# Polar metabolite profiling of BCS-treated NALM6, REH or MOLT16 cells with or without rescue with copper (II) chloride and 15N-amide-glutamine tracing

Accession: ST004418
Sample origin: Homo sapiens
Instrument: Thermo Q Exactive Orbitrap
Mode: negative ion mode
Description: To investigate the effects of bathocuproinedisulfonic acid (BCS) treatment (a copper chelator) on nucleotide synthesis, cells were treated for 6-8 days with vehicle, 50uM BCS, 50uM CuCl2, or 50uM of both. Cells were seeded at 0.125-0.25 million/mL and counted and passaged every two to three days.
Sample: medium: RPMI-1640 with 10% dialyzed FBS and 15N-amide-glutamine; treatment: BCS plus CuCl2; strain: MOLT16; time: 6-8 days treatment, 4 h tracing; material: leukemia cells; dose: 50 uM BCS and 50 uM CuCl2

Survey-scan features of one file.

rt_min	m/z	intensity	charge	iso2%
8.32	202.037	2.9e5	-	-
8.32	81.046	2.8e5	-	-
8.32	82.030	2.6e5	-	-
8.32	184.962	2.3e5	-	-
8.32	72.993	2.0e5	-	-
8.32	325.059	1.9e5	-	-
8.32	204.016	1.8e5	-	-
8.32	177.032	1.8e5	-	-
8.32	324.099	1.4e5	-	-
8.34	487.041	3.4e5	-	-
8.34	449.075	2.5e5	-	-
8.34	391.002	2.2e5	-	-
8.34	311.069	2.1e5	-	-
8.35	291.084	1.4e6	-	-
8.35	299.062	1.4e6	-	-
8.35	329.073	1.0e6	-	-
8.35	271.068	7.3e5	-	-
8.35	189.023	5.1e5	-	-
8.35	418.996	4.5e5	-	-
8.35	234.063	4.4e5	-	-
8.35	106.997	3.9e5	-	-
8.35	325.095	3.6e5	-	-
8.35	129.032	3.3e5	-	-
8.35	189.042	3.0e5	-	-
8.35	144.032	2.1e5	-	-
8.35	138.970	2.1e5	-	-
8.35	352.070	1.8e5	-	-
8.35	357.068	1.7e5	-	-
8.35	341.975	1.6e5	-	-
8.37	373.062	1.4e5	-	-
8.37	341.019	2.1e6	1	5
8.37	117.021	1.8e6	-	-
8.37	313.024	1.5e6	1	-
8.37	163.032	9.3e5	-	-
8.37	405.007	5.6e5	1	-
8.37	155.000	4.5e5	-	-
8.37	262.062	4.2e5	-	-
8.37	185.970	4.0e5	-	-
8.37	101.005	3.8e5	-	-
8.37	459.046	3.1e5	-	-
8.37	249.043	2.7e5	-	-
8.37	199.992	2.1e5	-	-
8.37	123.011	2.0e5	-	-
8.37	515.036	1.8e5	-	-
8.37	115.042	1.7e5	-	-
8.40	321.045	8.8e5	-	-
8.40	135.039	8.2e5	-	-
8.40	323.008	5.3e5	-	-
8.40	163.036	3.7e5	-	-
8.40	295.013	3.5e5	-	-
8.40	217.049	3.1e5	-	-
8.40	428.095	2.8e5	-	-
8.40	168.985	2.1e5	-	-
8.40	331.079	1.5e5	-	-
8.42	88.041	2.1e6	-	-
8.42	355.053	1.6e6	-	-
8.42	99.009	1.4e6	-	-
8.42	110.026	4.5e5	-	-
8.42	192.989	2.7e5	-	-
8.42	220.984	1.6e5	-	-
8.42	153.021	1.5e5	-	-
8.44	229.987	2.0e6	-	-
8.44	350.976	1.6e6	-	-
8.44	364.991	1.2e6	-	-
8.44	291.053	8.7e5	-	-
8.44	276.988	8.7e5	-	-
8.44	394.992	5.8e5	-	-
8.44	110.993	5.4e5	-	-
8.44	394.987	3.6e5	-	-
8.44	394.944	3.6e5	-	-
8.44	203.038	2.7e5	-	-
8.44	586.993	2.6e5	-	-
8.44	228.011	2.1e5	-	-
8.44	394.757	2.1e5	-	-
8.44	395.000	2.1e5	-	-
8.44	540.987	2.0e5	-	-
8.44	122.026	1.9e5	-	-
8.44	199.171	1.9e5	-	-
8.44	247.027	1.6e5	-	-
8.44	91.030	1.5e5	-	-
8.44	416.948	1.5e5	-	-
8.44	247.995	1.4e5	-	-
8.44	395.168	1.4e5	-	-
8.46	380.986	3.4e5	-	-
8.46	263.042	3.0e5	-	-
8.47	197.809	1.9e6	-	-
8.47	174.042	1.3e6	-	-
8.47	353.054	1.1e6	1	-
8.47	145.005	1.0e6	-	-
8.47	199.806	9.5e5	-	-
8.47	160.993	8.7e5	-	-
8.47	348.058	8.1e5	1	64
8.47	200.021	7.4e5	-	-
8.47	357.058	3.9e5	-	-
8.47	239.004	3.8e5	-	-
8.47	343.052	3.5e5	-	-
8.47	248.078	2.6e5	-	-
8.47	238.979	2.5e5	-	-
8.47	245.972	2.5e5	-	-
8.47	114.021	2.3e5	-	-
8.47	352.058	2.3e5	-	-
8.47	333.063	2.2e5	-	-
8.47	330.021	2.0e5	-	-
8.47	331.068	2.0e5	-	-
8.47	259.058	1.8e5	-	-
8.47	290.070	1.8e5	-	-
8.47	382.052	1.8e5	-	-
8.47	321.027	1.7e5	-	-
8.47	353.009	1.6e5	-	-
8.47	255.063	1.5e5	-	-
8.47	116.985	1.5e5	-	-
8.49	334.059	8.5e5	1	-
8.49	305.016	6.6e5	-	-
8.49	158.995	6.5e5	-	-
8.49	403.061	3.7e5	1	-
8.49	292.068	3.4e5	-	-
8.49	219.052	2.4e5	-	-
8.49	73.029	2.2e5	-	-
8.49	217.036	2.2e5	-	-
8.49	461.106	2.1e5	-	-
8.49	285.049	1.9e5	-	-
8.52	379.033	1.8e6	-	-
8.52	288.042	1.8e6	-	-
8.52	323.043	1.6e6	1	11
8.52	316.036	1.5e6	-	-
8.52	344.031	1.5e6	-	-
8.52	145.006	1.4e6	-	-
8.52	381.049	1.3e6	-	-
8.52	214.997	1.2e6	-	-
8.52	249.026	1.2e6	-	-
8.52	316.068	1.1e6	-	-
8.52	336.058	1.1e6	-	-
8.52	319.048	9.9e5	1	-
8.52	362.054	9.7e5	-	-
8.52	229.977	9.6e5	-	-
8.52	277.057	8.9e5	-	-
8.52	378.049	7.9e5	-	-
8.52	216.994	7.6e5	-	-
8.52	375.999	7.2e5	-	-
8.52	222.993	6.5e5	-	-
8.52	286.057	5.8e5	1	-
8.52	344.044	5.6e5	-	-
8.52	333.028	5.4e5	-	-
8.52	189.005	5.0e5	-	-
8.52	364.058	4.9e5	-	-
8.52	311.062	4.8e5	-	-
8.52	302.052	4.7e5	-	-
8.52	230.068	4.7e5	-	-
8.52	350.042	4.5e5	-	-
8.52	378.037	4.4e5	-	-
8.52	193.025	4.3e5	-	-
8.52	322.047	4.2e5	-	-
8.52	367.015	4.2e5	-	-
8.52	305.033	4.2e5	-	-
8.52	389.054	3.8e5	-	-
8.52	361.058	3.4e5	-	-
8.52	347.043	3.4e5	-	-
8.52	86.001	3.4e5	-	-
8.52	395.009	3.3e5	-	-
8.52	226.939	3.0e5	-	-
8.52	459.060	3.0e5	-	-
8.52	349.023	2.8e5	-	-
8.52	380.052	2.8e5	-	-
8.52	307.031	2.7e5	-	-
8.52	331.029	2.6e5	-	-
8.52	228.001	2.6e5	-	-
8.52	463.055	2.6e5	-	-
8.52	379.069	2.5e5	-	-
8.52	319.079	2.4e5	-	-
8.52	318.052	2.2e5	-	-
8.52	318.064	2.2e5	-	-
8.52	346.059	2.1e5	-	-
8.52	407.064	2.0e5	-	-
8.52	435.060	2.0e5	-	-
8.52	261.073	2.0e5	-	-
8.52	244.024	2.0e5	-	-
8.52	364.069	2.0e5	-	-
8.52	382.064	2.0e5	-	-
8.52	375.038	1.8e5	-	-
8.52	347.033	1.7e5	-	-
8.52	273.043	1.7e5	-	-
8.54	160.026	1.1e6	-	-
8.54	358.040	6.5e5	1	34
8.54	404.045	2.5e5	-	-
8.54	264.073	2.3e5	-	-
8.54	257.031	1.8e5	-	-
8.54	328.992	1.6e5	-	-
8.57	195.812	1.4e6	-	-
8.57	313.018	9.4e5	1	36
8.57	390.050	7.6e5	-	-
8.57	235.047	7.5e5	-	-
8.57	112.990	6.4e5	-	-
8.57	269.880	3.4e5	-	-
8.57	406.044	3.1e5	-	-
8.57	232.047	2.3e5	-	-
8.57	297.007	2.3e5	-	-
8.57	423.006	2.3e5	-	-
8.57	405.048	2.0e5	-	-
8.57	229.987	2.0e5	-	-
8.57	229.036	1.9e5	-	-
8.57	494.080	1.7e5	-	-
8.57	259.027	1.5e5	-	-
8.57	342.045	1.5e5	-	-
8.59	301.038	3.7e5	-	-
8.59	276.073	1.8e5	-	-
8.59	116.009	1.1e6	-	-
8.59	202.974	1.1e6	-	-
8.59	298.026	8.8e5	-	-
8.59	140.985	6.8e5	-	-
8.59	247.047	6.8e5	-	-
8.59	297.023	3.9e5	-	-
8.59	361.023	3.8e5	-	-
8.59	178.977	3.7e5	-	-
8.59	152.997	3.4e5	-	-
8.59	393.038	3.2e5	-	-
8.59	242.177	2.9e5	-	-
8.59	359.024	2.9e5	-	-
8.59	405.069	2.6e5	-	-
8.59	352.053	2.6e5	-	-
8.59	377.001	2.3e5	-	-
8.59	408.048	2.1e5	-	-
8.59	358.017	1.8e5	-	-
8.59	317.071	1.8e5	-	-
8.59	422.006	1.8e5	-	-
8.59	441.016	1.7e5	-	-
8.59	439.074	1.7e5	-	-
8.59	445.044	1.6e5	-	-
8.59	417.048	1.4e5	-	-
8.59	360.027	1.4e5	-	-
8.59	301.068	1.4e5	-	-
8.59	373.079	1.4e5	-	-
8.62	100.041	6.4e5	-	-
8.62	312.011	2.7e5	-	-
8.62	244.047	2.2e5	-	-
8.62	321.066	1.8e5	-	-
8.62	236.998	1.6e5	-	-
8.62	411.047	1.4e5	-	-
8.64	380.037	1.7e5	-	-
8.64	145.003	6.6e5	-	-
8.64	405.029	3.5e5	1	-
8.66	586.994	2.5e5	-	-
8.66	408.060	1.9e5	-	-
8.66	183.008	3.9e5	-	-
8.66	144.004	2.8e5	-	-
8.66	343.029	1.9e5	-	-
8.69	390.038	1.9e6	-	-
8.69	208.987	1.3e6	-	-
8.69	409.044	7.0e5	-	-
8.69	226.013	6.1e5	-	-
8.69	134.047	6.0e5	-	-
8.69	401.066	4.1e5	1	-
8.69	196.987	3.2e5	-	-
8.69	217.031	2.5e5	-	-
8.69	515.090	2.1e5	-	-
8.69	281.028	2.0e5	-	-
8.69	395.083	1.7e5	-	-
8.69	135.058	1.5e5	-	-
8.69	244.988	1.4e5	-	-
8.71	154.016	1.4e6	-	-
8.71	228.994	1.4e6	1	-
8.71	145.033	9.1e5	-	-
8.71	231.052	8.8e5	-	-
8.71	215.033	5.1e5	-	-
8.71	371.047	4.7e5	-	-
8.71	423.090	4.6e5	1	-
8.71	294.070	4.6e5	-	-
8.71	393.080	4.5e5	-	-
8.71	210.984	4.3e5	-	-
8.71	304.068	2.0e5	-	-
8.71	92.928	2.0e5	-	-
8.71	139.025	1.9e5	-	-
8.71	398.058	1.8e5	-	-
8.71	201.803	1.8e5	-	-
8.71	244.024	1.4e5	-	-
8.71	373.069	1.4e5	-	-
8.73	364.119	2.6e5	-	-
8.74	130.052	2.0e6	-	-
8.74	141.032	1.2e6	-	-
8.74	118.053	1.2e6	-	-
8.74	123.063	4.2e5	-	-
8.74	325.042	3.5e5	-	-
8.74	160.843	3.2e5	-	-
8.74	162.841	2.8e5	-	-
8.74	228.010	1.9e5	-	-
8.74	400.069	1.7e5	-	-
8.76	123.022	2.4e5	-	-
8.76	167.006	1.8e5	-	-
8.78	439.149	5.7e5	1	-
8.78	448.123	2.4e5	1	-
8.79	375.086	4.5e5	1	-
8.79	402.118	3.6e5	1	-
8.79	333.045	2.7e5	-	-
8.79	237.062	2.5e5	-	-
8.79	114.021	2.3e5	-	-
8.79	82.030	1.6e5	-	-
8.79	123.058	1.4e5	-	-
8.81	391.089	2.3e5	1	-
8.81	257.982	2.2e6	-	-
8.81	153.032	3.1e5	-	-
8.81	139.053	3.0e5	-	-
8.81	229.987	2.6e5	-	-
8.81	193.009	1.9e5	-	-
8.81	131.056	1.7e5	-	-
8.81	198.005	1.5e5	-	-
8.84	371.020	2.1e6	-	-
8.84	242.081	1.8e6	1	-
8.84	292.073	1.6e6	-	-
8.84	336.063	1.4e6	-	-
8.84	383.065	1.4e6	1	-
8.84	308.068	1.3e6	-	-
8.84	256.096	1.2e6	-	-
8.84	319.048	1.2e6	1	-
8.84	323.063	1.2e6	-	-
8.84	234.063	9.8e5	-	-
8.84	179.021	9.6e5	-	-
8.84	305.052	7.9e5	-	-
8.84	125.026	7.7e5	-	-
8.84	307.031	7.6e5	-	-
8.84	269.015	7.4e5	-	-
8.84	191.038	7.4e5	-	-
8.84	325.042	7.3e5	-	-
8.84	422.144	7.3e5	1	3
8.84	357.068	7.2e5	-	-
8.84	195.052	6.3e5	-	-
8.84	352.058	6.2e5	-	-
8.84	128.001	6.1e5	-	-
8.84	233.067	5.9e5	-	-
8.84	382.068	5.2e5	-	-
8.84	382.966	5.2e5	1	-
8.84	380.064	5.1e5	-	-
8.84	155.037	5.0e5	-	-
8.84	215.057	4.5e5	-	-
8.84	144.970	4.4e5	-	-
8.84	345.068	4.3e5	-	-
8.84	318.052	4.1e5	-	-
8.84	143.037	4.1e5	-	-
8.84	155.001	4.0e5	-	-
8.84	331.089	3.6e5	-	-
8.84	226.050	3.5e5	-	-
8.84	469.101	3.4e5	-	-
8.84	109.042	3.0e5	-	-
8.84	238.979	2.9e5	-	-
8.84	185.988	2.8e5	-	-
8.84	72.993	2.8e5	-	-
8.84	305.016	2.7e5	-	-
8.84	137.026	2.4e5	-	-
8.84	174.014	2.3e5	-	-
8.84	173.047	2.3e5	-	-
8.84	451.091	2.2e5	-	-
8.84	222.993	2.2e5	-	-
8.84	369.085	2.1e5	-	-
8.84	263.022	2.1e5	-	-
8.84	136.006	2.1e5	-	-
8.84	336.047	2.1e5	-	-
8.84	168.985	2.1e5	-	-
8.84	251.078	2.0e5	-	-
8.84	295.067	2.0e5	-	-
8.84	323.043	1.9e5	-	-
8.84	373.045	1.8e5	-	-
8.84	294.083	1.8e5	-	-
8.84	265.038	1.6e5	-	-
8.84	78.959	1.6e5	-	-
8.84	190.042	1.6e5	-	-
8.84	411.095	1.6e5	-	-
8.84	181.993	1.5e5	-	-
8.84	139.017	1.5e5	-	-
8.84	293.069	1.5e5	-	-
8.86	197.023	8.8e5	-	-
8.86	81.046	2.6e5	-	-
8.86	131.037	1.5e5	-	-
8.89	291.073	1.1e6	-	-
8.89	165.048	6.7e5	-	-
8.89	353.071	5.9e5	-	-
8.91	165.035	1.1e6	-	-
8.91	287.042	3.9e5	-	-
8.91	98.025	3.5e5	-	-
8.91	284.042	3.4e5	-	-
8.91	280.029	3.1e5	-	-
8.91	664.119	2.8e5	-	-
8.91	219.176	2.6e5	-	-
8.91	242.177	2.5e5	-	-
8.91	152.037	2.5e5	-	-
8.91	92.048	2.4e5	-	-
8.91	280.068	2.0e5	-	-
8.91	115.042	1.9e5	-	-
8.91	148.995	1.5e5	-	-
8.93	187.023	3.3e5	-	-
8.93	159.031	3.1e5	-	-
8.93	274.058	2.3e5	-	-
8.93	223.000	1.8e5	-	-
8.95	378.068	2.8e5	-	-
8.95	252.034	1.5e5	-	-
8.96	334.078	1.7e6	1	2
8.96	439.091	9.6e5	1	-
8.96	262.057	6.3e5	-	-
8.96	247.047	5.9e5	1	-
8.96	255.993	3.2e5	-	-
8.96	193.036	3.1e5	-	-
8.96	372.023	2.9e5	-	-
8.96	126.021	2.8e5	-	-
